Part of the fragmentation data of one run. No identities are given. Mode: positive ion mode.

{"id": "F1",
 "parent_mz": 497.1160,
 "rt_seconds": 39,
 "MZ": [130.0492, 136.0607, 137.0619, 142.0844, 159.0594, 175.0544, 177.0310, 184.0964, 209.0036, 231.0415, 243.0442, 259.1118, 261.1265, 264.0608, 275.0909, 288.0692, 293.0983, 306.0721, 330.0617, 334.1234, 335.0865, 348.0704, 428.0349, 437.1529, 438.1577, 439.1441],
 "rel": [7, 100, 9, 5, 4, 4, 13, 6, 4, 4, 3, 4, 7, 3, 4, 2, 9, 3, 2, 3, 4, 17, 7, 17, 4, 2]}

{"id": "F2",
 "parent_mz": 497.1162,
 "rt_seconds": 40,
 "MZ": [84.0431, 130.0490, 131.0444, 136.0607, 137.0607, 142.0835, 159.0583, 175.0528, 177.0317, 178.0349, 184.0955, 231.0427, 243.0405, 259.1094, 261.1269, 275.0865, 288.0640, 292.0912, 293.0985, 294.0977, 306.0732, 334.1193, 335.0831, 341.0971, 348.0702, 349.0683, 428.0356, 437.1509, 438.1541, 439.1480],
 "rel": [3, 6, 3, 100, 9, 2, 3, 3, 21, 2, 7, 5, 4, 3, 9, 3, 2, 3, 11, 3, 2, 3, 6, 2, 15, 3, 7, 18, 4, 3]}

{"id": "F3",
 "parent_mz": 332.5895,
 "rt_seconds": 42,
 "MZ": [84.0432, 88.0215, 101.0142, 114.0536, 124.0745, 130.0482, 131.0443, 132.0460, 142.0477, 142.0841, 155.0422, 157.1075, 159.0564, 160.0043, 164.0190, 175.0525, 177.0316, 183.1113, 184.0961, 189.0989, 191.0486, 204.0424, 209.0020, 213.1216, 227.1391, 228.1456, 243.0439, 243.1165, 245.0972, 259.1107, 260.1303, 261.1252, 262.1298, 291.0827, 292.0894, 293.0921],
 "rel": [49, 7, 6, 22, 9, 66, 17, 13, 18, 37, 11, 6, 15, 6, 8, 8, 36, 12, 41, 15, 5, 8, 11, 20, 15, 7, 10, 6, 5, 13, 11, 100, 10, 26, 51, 22]}

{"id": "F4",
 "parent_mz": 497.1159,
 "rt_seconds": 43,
 "MZ": [84.0426, 130.0491, 131.0429, 136.0606, 137.0628, 142.0842, 157.0420, 159.0571, 175.0518, 177.0318, 184.0966, 231.0423, 243.0423, 259.1094, 261.1257, 292.0901, 293.0981, 306.0722, 334.1245, 335.0836, 348.0693, 349.0749, 428.0371, 437.1509, 438.1566],
 "rel": [3, 7, 2, 100, 8, 5, 2, 4, 3, 14, 5, 5, 2, 3, 8, 3, 10, 2, 3, 4, 17, 2, 8, 17, 4]}

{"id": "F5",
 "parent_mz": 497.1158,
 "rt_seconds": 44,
 "MZ": [84.0430, 130.0483, 131.0447, 136.0604, 137.0627, 142.0854, 159.0569, 175.0544, 177.0322, 184.0960, 231.0420, 243.0450, 259.1103, 261.1257, 292.0913, 293.0980, 306.0746, 334.1255, 335.0845, 348.0698, 428.0371, 437.1522, 438.1551],
 "rel": [3, 7, 2, 100, 7, 5, 4, 2, 13, 4, 6, 3, 3, 8, 2, 9, 3, 3, 3, 14, 5, 13, 3]}

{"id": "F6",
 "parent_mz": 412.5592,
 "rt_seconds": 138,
 "MZ": [119.0323, 126.0524, 136.0600, 136.9299, 137.0633, 154.9421, 162.0396, 178.9388, 190.9657, 196.9536, 317.0559, 335.0647, 341.0568, 359.0607, 379.0061, 397.0215, 397.0729, 411.0372],
 "rel": [3, 2, 100, 5, 9, 7, 5, 2, 3, 3, 5, 12, 3, 6, 7, 13, 3, 2]}

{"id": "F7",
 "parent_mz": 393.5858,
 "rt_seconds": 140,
 "MZ": [98.9838, 119.0337, 136.0605, 137.0621, 148.0594, 172.0850, 178.0703, 198.0656, 198.1003, 214.0706, 214.0966, 216.0259, 216.0767, 232.0815, 243.0867, 244.0878, 323.1134, 334.0924, 341.1246, 342.1255, 348.0684, 359.1360],
 "rel": [3, 2, 100, 8, 3, 5, 4, 3, 2, 3, 3, 2, 6, 6, 20, 3, 2, 3, 12, 2, 3, 8]}

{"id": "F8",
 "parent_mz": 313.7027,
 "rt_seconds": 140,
 "MZ": [81.0681, 84.0798, 102.0899, 115.0376, 115.0878, 123.1145, 124.1197, 128.1058, 129.1019, 136.0591, 152.0662, 185.1050, 211.1175, 243.0868, 257.0999, 282.1554],
 "rel": [5, 11, 100, 12, 5, 39, 5, 12, 8, 11, 5, 4, 7, 6, 5, 7]}

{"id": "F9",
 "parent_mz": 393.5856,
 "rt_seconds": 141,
 "MZ": [136.0601, 137.0629, 148.0598, 159.0908, 172.0866, 178.0721, 184.0850, 198.0651, 198.1021, 214.0710, 216.0756, 224.1169, 229.0839, 232.0806, 243.0864, 244.0904, 252.1135, 323.1149, 334.0952, 341.1237, 342.1291, 348.0713, 359.1324, 360.1370],
 "rel": [100, 7, 2, 2, 6, 6, 3, 3, 3, 2, 5, 2, 3, 5, 17, 2, 2, 2, 4, 12, 3, 2, 8, 3]}

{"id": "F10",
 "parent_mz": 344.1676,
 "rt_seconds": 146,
 "MZ": [70.0651, 83.0596, 84.0435, 86.0959, 104.0524, 110.0702, 111.0751, 120.0796, 126.0541, 129.1005, 136.0602, 138.0661, 141.1036, 146.0627, 155.0898, 156.0754, 157.0800, 171.0728, 175.1040, 202.1085, 247.1251, 275.1248, 290.1263],
 "rel": [5, 5, 4, 9, 12, 100, 5, 11, 4, 4, 6, 4, 5, 6, 7, 27, 4, 5, 4, 7, 5, 10, 6]}

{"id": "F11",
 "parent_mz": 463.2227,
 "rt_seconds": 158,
 "MZ": [110.0685, 111.0589, 120.0790, 129.1010, 130.0478, 136.0763, 156.0744, 157.1042, 165.0979, 170.0682, 171.1161, 181.0952, 207.1027, 209.0928, 241.0709, 242.0770, 245.1324, 247.1084, 248.0831, 259.0827, 261.1540, 292.1632, 331.1030, 332.1024, 375.1240, 405.2030, 424.2147, 447.1580],
 "rel": [10, 5, 27, 33, 7, 7, 5, 6, 5, 10, 5, 16, 5, 8, 100, 23, 6, 7, 6, 17, 7, 6, 80, 18, 5, 5, 5, 8]}

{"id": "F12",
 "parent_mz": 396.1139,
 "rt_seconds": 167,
 "MZ": [98.9739, 120.0776, 129.0988, 130.0585, 136.0569, 159.0879, 172.0832, 198.0648, 200.0785, 216.0737, 226.0571, 243.0840, 244.0839, 257.0995, 276.0634, 279.0794, 299.0404, 313.0524, 317.0533, 331.0675, 335.0612, 336.0658, 341.0526, 349.0764, 350.0797, 353.0702, 355.0654, 359.0616, 359.1289, 360.0658, 373.0770, 374.0822, 377.0721, 377.1400, 378.1440, 391.0853],
 "rel": [4, 7, 11, 4, 5, 4, 17, 5, 6, 10, 4, 100, 10, 4, 4, 5, 13, 7, 17, 18, 29, 4, 12, 38, 6, 5, 13, 24, 4, 5, 16, 5, 7, 57, 5, 10]}

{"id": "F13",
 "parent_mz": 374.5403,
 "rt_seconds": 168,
 "MZ": [130.0619, 159.0877, 169.0733, 169.1299, 172.0837, 198.0631, 200.0787, 216.0735, 243.0835, 244.0865, 359.1313],
 "rel": [5, 2, 2, 3, 19, 5, 7, 12, 100, 5, 4]}

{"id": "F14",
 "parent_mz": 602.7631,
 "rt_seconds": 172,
 "MZ": [84.0785, 110.0684, 129.0987, 130.0606, 130.1023, 136.0723, 156.0753, 157.0574, 159.0865, 193.0933, 195.1073, 197.0984, 207.0835, 213.1204, 221.0875, 225.0934, 240.1305, 242.1435, 244.1020, 252.1027, 253.0891, 270.1150, 271.1183, 288.1308, 296.1290, 343.1904, 353.1748, 357.1446, 371.1858, 372.1904, 373.1429, 428.1833, 546.2394, 546.7424, 591.2413, 602.7633],
 "rel": [14, 37, 100, 6, 8, 13, 5, 3, 7, 4, 7, 7, 3, 5, 4, 16, 9, 5, 4, 4, 6, 34, 6, 4, 4, 4, 14, 19, 21, 5, 4, 10, 9, 5, 4, 18]}

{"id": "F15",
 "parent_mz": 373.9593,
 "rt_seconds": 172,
 "MZ": [70.0637, 84.0428, 84.0788, 86.0938, 102.0523, 110.0687, 120.0791, 126.0526, 129.0993, 136.0723, 143.1142, 147.1099, 172.0833, 173.0847, 184.0807, 198.0594, 199.1077, 200.0779, 201.1203, 216.0734, 217.0745, 223.0811, 226.0924, 227.1004, 243.0829, 244.0853, 245.0739, 257.0962, 258.0820, 284.0853, 285.0938, 286.1072, 332.1205, 339.1006, 357.1131, 358.1173],
 "rel": [3, 3, 6, 5, 4, 6, 3, 3, 11, 4, 3, 2, 13, 3, 4, 5, 3, 5, 3, 6, 2, 2, 2, 3, 100, 19, 5, 2, 4, 4, 3, 3, 4, 3, 25, 6]}

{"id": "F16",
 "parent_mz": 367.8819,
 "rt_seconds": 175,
 "MZ": [84.0419, 84.0780, 86.0954, 102.0516, 110.0670, 112.0843, 120.0805, 129.0981, 130.0626, 130.0983, 138.0348, 141.0974, 144.0971, 147.0440, 151.0797, 156.0965, 158.0876, 158.1140, 161.1254, 175.1139, 181.0550, 196.1272, 197.1641, 199.0672, 201.1180, 204.1328, 212.1324, 217.0758, 227.0572, 230.1429, 241.0985, 245.0691, 271.1690, 274.2076, 325.2151, 343.2274],
 "rel": [6, 28, 10, 10, 5, 3, 3, 100, 3, 6, 4, 6, 24, 4, 4, 4, 4, 8, 14, 10, 5, 8, 5, 7, 14, 4, 5, 3, 6, 5, 3, 4, 4, 8, 3, 4]}

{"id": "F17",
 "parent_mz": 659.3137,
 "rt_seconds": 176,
 "MZ": [70.0639, 84.0794, 129.0978, 133.0578, 136.0723, 141.0988, 169.0923, 199.0658, 200.1340, 213.0815, 230.1082, 231.1116, 256.0874, 259.0965, 274.0982, 301.1458, 330.1348, 388.1388, 389.1431, 398.1968, 459.1737, 462.2644, 630.3520],
 "rel": [4, 2, 5, 5, 7, 2, 4, 3, 2, 10, 100, 12, 3, 7, 4, 4, 3, 8, 2, 6, 11, 3, 3]}

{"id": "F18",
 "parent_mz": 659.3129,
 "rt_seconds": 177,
 "MZ": [70.0624, 84.0780, 86.0942, 129.0978, 130.0475, 136.0718, 141.0943, 147.1076, 157.0959, 158.1149, 169.0924, 169.1298, 199.0638, 211.1418, 213.0811, 217.0766, 226.1007, 230.1078, 231.1067, 240.1316, 241.0739, 243.1010, 259.0947, 266.1411, 274.0971, 342.1160, 357.1824, 388.1353, 398.1942, 413.2076, 449.2089, 459.1750, 460.1625, 461.1481, 517.2665, 559.2787],
 "rel": [7, 6, 6, 20, 9, 15, 6, 8, 12, 9, 21, 9, 6, 6, 16, 7, 6, 100, 8, 10, 6, 6, 9, 6, 10, 14, 5, 9, 8, 7, 5, 13, 5, 6, 6, 9]}

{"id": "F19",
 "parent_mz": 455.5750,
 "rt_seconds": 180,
 "MZ": [84.0418, 84.0786, 86.0568, 86.0929, 98.0569, 102.0517, 110.0671, 114.0511, 120.0763, 129.0979, 130.1027, 136.0712, 139.0827, 141.0976, 155.0778, 165.0493, 173.0859, 181.0552, 182.0767, 188.0674, 199.0668, 201.1178, 208.1014, 212.1319, 216.0605, 217.0755, 224.1700, 226.1114, 227.0633, 230.1439, 242.1790, 245.0706, 262.0652, 270.1750, 343.2256, 424.2082],
 "rel": [10, 24, 7, 17, 4, 24, 6, 5, 6, 100, 9, 31, 4, 4, 10, 7, 4, 9, 7, 5, 8, 16, 4, 6, 6, 7, 4, 4, 7, 14, 5, 14, 7, 4, 8, 6]}

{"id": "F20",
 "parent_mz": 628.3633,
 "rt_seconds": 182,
 "MZ": [86.0935, 114.0520, 116.0670, 142.0936, 158.0882, 171.0709, 172.0741, 175.1136, 176.1160, 185.1234, 185.1598, 213.1539, 214.1132, 214.1484, 215.1157, 242.1066, 242.1429, 243.1093, 257.1547, 258.1560, 274.1804, 327.1950, 341.2083, 355.1885, 356.1917, 370.2351, 387.2632, 454.2559, 498.2901, 610.3508, 628.3624],
 "rel": [1, 1, 1, 1, 2, 9, 1, 11, 1, 1, 2, 2, 8, 1, 1, 31, 2, 3, 6, 1, 2, 1, 1, 9, 2, 3, 1, 1, 1, 1, 100]}

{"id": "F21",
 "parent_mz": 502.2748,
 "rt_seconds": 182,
 "MZ": [84.0772, 86.0935, 87.0970, 101.0681, 110.0674, 120.0744, 127.0820, 129.0621, 129.0976, 130.0482, 136.0524, 143.1125, 148.0544, 155.0759, 171.1069, 179.0438, 181.0916, 197.1222, 198.1235, 199.1759, 201.1170, 212.1264, 213.0820, 213.1203, 214.1492, 215.1532, 227.1683, 230.1317, 242.1422, 243.1441, 254.1419, 261.1365, 262.1393, 284.1940, 327.2289, 355.2257],
 "rel": [6, 100, 6, 7, 11, 7, 9, 10, 37, 10, 6, 6, 38, 17, 6, 5, 6, 11, 5, 25, 5, 5, 5, 5, 20, 7, 12, 9, 96, 15, 5, 66, 16, 5, 13, 8]}

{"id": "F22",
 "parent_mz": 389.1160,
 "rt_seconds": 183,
 "MZ": [70.0626, 72.0784, 84.0412, 86.0935, 110.0660, 112.0848, 115.0822, 120.0763, 129.0986, 141.0986, 142.0976, 155.0781, 158.0910, 159.0708, 159.1076, 160.0787, 169.0918, 175.1147, 187.1030, 214.1508, 238.1137, 239.1430, 240.1305, 256.1224, 257.1521, 262.1490, 263.1340, 265.1491, 305.1532, 306.1550, 322.1777, 326.1763, 338.6815, 339.1830, 361.2102, 362.2118],
 "rel": [74, 41, 20, 18, 19, 19, 17, 25, 25, 96, 17, 12, 13, 29, 74, 12, 100, 33, 25, 11, 23, 18, 19, 36, 22, 11, 31, 23, 100, 13, 16, 18, 20, 16, 64, 13]}

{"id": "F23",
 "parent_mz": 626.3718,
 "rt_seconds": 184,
 "MZ": [70.0632, 84.0774, 129.0977, 130.1009, 169.0925, 169.1283, 170.1316, 181.1287, 186.1179, 187.1204, 197.1228, 198.1253, 231.1635, 281.1526, 282.1554, 299.1629, 300.1655, 310.2054, 325.2129, 328.2138, 329.2168, 378.2040, 396.2142, 397.2163, 456.3090, 467.2866, 495.2801, 496.2831, 513.3259, 623.0160, 624.0148, 626.3707],
 "rel": [3, 6, 87, 6, 5, 39, 4, 2, 100, 11, 36, 4, 9, 16, 3, 18, 3, 3, 3, 52, 10, 3, 18, 5, 3, 5, 12, 4, 3, 29, 9, 59]}

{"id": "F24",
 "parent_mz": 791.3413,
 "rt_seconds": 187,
 "MZ": [110.0678, 136.0704, 148.0549, 193.0909, 199.1014, 221.0852, 227.0602, 235.1123, 237.1277, 238.1121, 245.0685, 256.1222, 263.0793, 293.1060, 330.1561, 331.1440, 349.1510, 351.1684, 374.1089, 391.1893, 392.1213, 419.1809, 448.2173, 545.2433, 548.2215, 561.3026, 562.2589, 563.2606, 659.3105, 660.3054, 663.2423, 744.3963, 772.3882, 773.3916, 774.3935, 791.3419],
 "rel": [14, 68, 30, 21, 15, 22, 14, 12, 20, 20, 33, 25, 50, 14, 21, 19, 33, 33, 24, 29, 25, 14, 45, 13, 25, 39, 73, 19, 16, 13, 25, 16, 100, 42, 13, 31]}

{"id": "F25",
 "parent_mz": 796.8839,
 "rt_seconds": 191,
 "MZ": [84.0770, 120.0751, 129.0974, 136.0708, 147.1067, 199.0641, 200.1325, 212.0957, 256.0840, 259.0953, 274.0962, 294.1718, 295.1754, 330.1310, 343.1114, 359.1613, 370.1254, 388.1343, 391.1848, 408.2121, 441.1966, 459.1696, 460.1729, 488.2351, 505.2621, 506.2638, 570.2367, 576.2982, 630.3413, 673.3459, 674.3503, 700.3423, 701.3468, 757.3611, 788.3735, 796.8840],
 "rel": [3, 3, 9, 3, 5, 5, 4, 10, 5, 9, 5, 12, 3, 3, 3, 5, 3, 13, 3, 5, 4, 14, 3, 6, 33, 9, 3, 3, 2, 18, 7, 8, 4, 4, 3, 100]}

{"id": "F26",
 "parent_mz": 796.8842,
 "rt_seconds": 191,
 "MZ": [84.0773, 120.0756, 129.0972, 136.0699, 147.1077, 184.1018, 199.0639, 200.1312, 212.0955, 256.0849, 259.0957, 274.0942, 294.1717, 330.1316, 343.1143, 354.1659, 359.1603, 388.1347, 391.1856, 408.2122, 441.1973, 459.1696, 460.1708, 462.2573, 488.2355, 505.2624, 506.2647, 570.2354, 576.2958, 673.3472, 674.3499, 700.3425, 701.3479, 757.3644, 788.3767, 796.8838],
 "rel": [4, 6, 15, 4, 7, 4, 7, 5, 15, 8, 13, 6, 17, 5, 4, 3, 7, 16, 4, 7, 4, 17, 4, 3, 7, 43, 12, 4, 4, 22, 9, 9, 5, 5, 3, 100]}

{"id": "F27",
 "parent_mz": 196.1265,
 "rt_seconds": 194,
 "MZ": [91.0536, 93.0673, 107.0462, 108.0774, 110.0910, 124.0718, 125.0793, 126.0855, 135.0375, 136.1083, 137.1084, 148.0722, 150.0855, 152.1010, 154.1180, 166.0797, 167.0874, 196.1264],
 "rel": [5, 5, 9, 5, 5, 6, 25, 7, 8, 16, 4, 5, 18, 10, 22, 21, 27, 100]}

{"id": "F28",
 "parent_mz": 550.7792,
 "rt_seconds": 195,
 "MZ": [70.0618, 84.0775, 86.0929, 102.0514, 110.0664, 120.0762, 129.0977, 130.0471, 130.1004, 136.0653, 143.1149, 153.0972, 171.1065, 183.1425, 199.1002, 215.1329, 226.1116, 227.0954, 231.0892, 241.0773, 244.1214, 246.1722, 259.0857, 310.1323, 328.1406, 354.1552, 356.1358, 361.2002, 399.2136, 429.1828, 450.7256, 457.1808, 500.2552, 500.7610, 531.2989, 550.7813],
 "rel": [21, 16, 17, 9, 13, 12, 100, 12, 12, 9, 11, 10, 35, 9, 59, 10, 34, 36, 13, 9, 34, 24, 23, 10, 22, 11, 33, 19, 12, 13, 9, 18, 38, 23, 17, 23]}

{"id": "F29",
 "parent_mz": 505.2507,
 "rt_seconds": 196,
 "MZ": [70.0620, 84.0774, 86.0932, 98.0550, 101.0670, 104.0484, 110.0675, 120.0767, 129.0969, 130.0459, 136.0702, 146.0580, 147.0713, 147.1092, 157.0542, 162.0141, 165.1214, 174.0531, 175.0762, 179.0432, 183.1358, 186.1168, 190.0480, 202.1168, 203.0583, 234.1159, 245.0797, 262.1083, 273.1459, 288.0902, 310.1259, 331.1676, 349.1731, 391.1487, 436.2048, 495.2414],
 "rel": [9, 15, 25, 8, 8, 21, 16, 39, 100, 22, 43, 33, 18, 9, 8, 8, 11, 20, 12, 11, 14, 47, 9, 8, 9, 9, 13, 10, 12, 11, 11, 10, 12, 12, 12, 10]}

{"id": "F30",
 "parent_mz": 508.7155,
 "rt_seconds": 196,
 "MZ": [70.0620, 84.0426, 84.0769, 86.0955, 87.0511, 104.0473, 110.0678, 120.0754, 129.0975, 130.0459, 136.0701, 139.1075, 141.0996, 146.0582, 147.0710, 147.1081, 162.0170, 165.1228, 169.0928, 169.1306, 173.1238, 174.0526, 175.0829, 183.1332, 186.1179, 197.0994, 202.1211, 217.0866, 234.1153, 245.0865, 273.1484, 308.0789, 310.1320, 373.1722, 436.2032, 495.2422],
 "rel": [13, 8, 13, 12, 8, 22, 17, 36, 100, 15, 44, 16, 6, 30, 27, 7, 8, 16, 11, 6, 6, 19, 6, 23, 18, 7, 6, 16, 16, 7, 10, 7, 10, 7, 7, 10]}

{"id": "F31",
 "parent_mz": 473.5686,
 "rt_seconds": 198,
 "MZ": [70.0624, 84.0406, 84.0767, 86.0939, 102.0511, 110.0672, 112.0832, 113.0671, 115.0814, 120.0760, 121.0782, 127.0819, 129.0972, 130.0440, 136.0717, 155.0754, 156.0715, 158.0923, 175.1136, 183.1441, 186.1176, 199.1022, 208.1345, 211.1383, 227.0969, 231.0525, 255.0977, 260.1891, 283.1686, 301.1774, 317.2099, 353.0789, 358.1876, 370.1247, 387.1521, 414.2592],
 "rel": [30, 16, 8, 24, 8, 28, 15, 8, 9, 100, 9, 10, 94, 15, 28, 13, 28, 9, 9, 17, 35, 11, 10, 9, 15, 11, 10, 21, 30, 13, 15, 11, 9, 23, 32, 28]}

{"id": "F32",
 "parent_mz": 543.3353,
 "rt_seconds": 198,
 "MZ": [70.0627, 84.0779, 86.0927, 89.0558, 110.0672, 114.0528, 120.0759, 129.0972, 130.0446, 130.0821, 136.0700, 143.1138, 147.1073, 148.1090, 169.1264, 171.0716, 171.1074, 175.1127, 185.0900, 195.0792, 199.1748, 213.0783, 216.1157, 226.1102, 242.1797, 256.1573, 257.1618, 260.1897, 261.1922, 284.1518, 285.1558, 373.2711, 383.2188, 397.2325, 430.2896, 543.3351],
 "rel": [4, 7, 48, 4, 5, 4, 4, 27, 4, 10, 7, 10, 36, 4, 3, 12, 6, 3, 3, 6, 3, 3, 5, 3, 5, 50, 7, 43, 4, 62, 10, 3, 4, 5, 6, 100]}

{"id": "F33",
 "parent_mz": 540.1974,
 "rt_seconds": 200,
 "MZ": [70.0620, 72.0778, 84.0420, 84.0768, 86.0928, 87.0521, 98.0557, 104.0484, 110.0655, 120.0765, 121.0813, 129.0975, 130.0612, 136.0698, 146.0583, 147.0598, 174.0529, 175.0596, 183.1414, 185.1620, 199.0995, 200.0642, 211.1385, 217.0902, 234.1163, 235.1180, 245.0814, 253.1109, 260.1898, 262.1117, 286.1101, 288.0927, 289.0960, 291.0864, 333.0973, 427.2419],
 "rel": [10, 9, 8, 11, 22, 26, 9, 47, 8, 87, 9, 34, 14, 19, 100, 7, 61, 10, 19, 9, 8, 7, 10, 35, 64, 16, 11, 29, 8, 15, 8, 62, 8, 7, 8, 7]}

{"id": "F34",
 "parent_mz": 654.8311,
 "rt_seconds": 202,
 "MZ": [84.0774, 86.0941, 110.0658, 114.0874, 116.0646, 120.0748, 126.0492, 129.0957, 130.0816, 136.0559, 136.0726, 142.0824, 155.0780, 157.0929, 158.0929, 159.1068, 171.1095, 173.1251, 183.1427, 185.0533, 185.0873, 203.1301, 211.1331, 225.0876, 226.1126, 229.0937, 257.1064, 326.1257, 344.1359, 345.1363, 426.2037, 442.7139, 526.7828, 527.2862, 653.3036, 654.8327],
 "rel": [4, 6, 9, 16, 3, 8, 4, 9, 4, 4, 9, 13, 4, 8, 4, 5, 5, 6, 4, 5, 5, 4, 4, 4, 4, 4, 9, 5, 7, 6, 3, 5, 13, 9, 21, 100]}

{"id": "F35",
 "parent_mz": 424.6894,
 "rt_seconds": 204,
 "MZ": [70.0627, 86.0931, 88.0354, 98.0561, 104.0494, 110.0674, 111.0704, 112.0826, 115.0832, 116.0661, 120.0758, 129.0972, 130.0905, 133.0585, 136.0703, 146.0593, 147.1063, 158.0891, 174.0531, 175.1121, 183.1445, 225.1645, 227.1110, 235.1084, 245.1252, 249.1153, 253.1105, 255.1009, 256.1035, 271.1734, 279.1895, 288.1949, 368.1833, 401.2740, 411.2561, 417.1762],
 "rel": [10, 36, 9, 13, 52, 46, 11, 25, 14, 14, 100, 20, 14, 10, 17, 58, 9, 12, 21, 47, 12, 8, 8, 10, 9, 8, 11, 50, 11, 12, 9, 21, 10, 19, 9, 9]}

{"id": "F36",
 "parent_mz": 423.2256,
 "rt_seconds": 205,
 "MZ": [70.0628, 84.0770, 86.0933, 104.0494, 110.0676, 112.0832, 115.0817, 116.0657, 120.0761, 121.0803, 123.0496, 129.0979, 136.0704, 146.0582, 147.1070, 158.0872, 174.0531, 175.1126, 183.1437, 185.0860, 199.1749, 201.1173, 211.1413, 230.1068, 235.1115, 249.1167, 255.0995, 266.1173, 271.1688, 275.1155, 277.1094, 279.1919, 288.1916, 311.1099, 401.2739, 423.2270],
 "rel": [12, 5, 9, 32, 100, 6, 6, 6, 94, 6, 5, 11, 22, 29, 7, 12, 7, 29, 9, 8, 9, 7, 5, 5, 8, 5, 16, 7, 14, 7, 5, 5, 6, 9, 12, 25]}

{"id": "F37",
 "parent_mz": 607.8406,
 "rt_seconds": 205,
 "MZ": [70.0619, 86.0936, 102.0503, 103.0365, 110.0668, 120.0759, 129.0977, 130.1009, 136.0733, 159.0861, 171.1046, 173.1212, 177.1077, 198.1176, 199.1038, 203.1313, 215.1355, 216.1281, 226.1457, 227.1571, 309.1478, 345.1635, 371.7123, 436.2349, 436.7390, 450.2309, 450.7370, 492.7751, 493.2778, 504.2285, 506.7775, 507.2751, 507.7813, 549.3186, 555.3002, 605.3224],
 "rel": [10, 55, 8, 7, 29, 32, 100, 10, 22, 12, 9, 10, 7, 12, 10, 27, 9, 24, 21, 9, 13, 11, 11, 11, 9, 16, 9, 28, 19, 11, 20, 17, 10, 11, 19, 7]}

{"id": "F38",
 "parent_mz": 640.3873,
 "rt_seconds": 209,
 "MZ": [70.0623, 84.0772, 86.0931, 110.0680, 129.0978, 130.1015, 136.0709, 141.0982, 146.1140, 153.0619, 157.1243, 169.0929, 169.1277, 170.1291, 186.1182, 187.1206, 197.1224, 198.1246, 245.1790, 281.1526, 283.1666, 299.1624, 300.1674, 302.1420, 310.2011, 342.2300, 343.2330, 378.2030, 396.2132, 397.2142, 467.2852, 470.3214, 495.2778, 496.2789, 527.3406, 640.3858],
 "rel": [6, 9, 3, 6, 97, 5, 4, 5, 7, 4, 3, 4, 56, 4, 100, 9, 59, 6, 11, 17, 3, 21, 4, 4, 4, 56, 15, 3, 21, 6, 7, 4, 13, 3, 5, 60]}

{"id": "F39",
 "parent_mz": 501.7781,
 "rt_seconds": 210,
 "MZ": [70.0639, 72.0789, 86.0929, 110.0677, 120.0761, 129.0966, 136.0699, 141.0966, 159.0850, 159.1050, 169.0927, 183.1045, 184.1341, 185.0929, 186.1171, 187.1012, 197.1208, 199.0976, 200.1329, 201.1150, 211.1047, 227.0975, 228.1277, 238.1063, 239.1394, 243.0804, 243.1294, 244.0799, 256.1220, 280.0608, 305.1515, 309.1833, 327.1898, 335.0590, 339.1892, 432.2407],
 "rel": [5, 4, 23, 7, 18, 11, 5, 9, 4, 5, 14, 15, 4, 4, 5, 4, 6, 6, 15, 5, 16, 5, 41, 4, 4, 100, 4, 8, 18, 8, 8, 4, 6, 6, 4, 5]}

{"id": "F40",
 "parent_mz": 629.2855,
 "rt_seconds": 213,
 "MZ": [84.0418, 84.0773, 86.0940, 87.0520, 104.0492, 120.0769, 129.0977, 130.0455, 136.0704, 146.0586, 147.0713, 174.0532, 175.0558, 181.0922, 186.1182, 195.1063, 197.1229, 217.0916, 234.1174, 235.1187, 260.1539, 262.1123, 273.1490, 288.0943, 289.0944, 292.1210, 370.1996, 405.2009, 407.1639, 418.2000, 420.2125, 435.1576, 436.2086, 477.2350, 564.2640, 565.2617],
 "rel": [8, 14, 13, 30, 27, 46, 68, 69, 33, 79, 100, 70, 8, 10, 36, 9, 8, 13, 56, 9, 38, 21, 19, 82, 12, 33, 10, 9, 11, 11, 10, 18, 23, 8, 17, 8]}

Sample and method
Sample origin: Mus musculus
Mass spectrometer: impact
Preparation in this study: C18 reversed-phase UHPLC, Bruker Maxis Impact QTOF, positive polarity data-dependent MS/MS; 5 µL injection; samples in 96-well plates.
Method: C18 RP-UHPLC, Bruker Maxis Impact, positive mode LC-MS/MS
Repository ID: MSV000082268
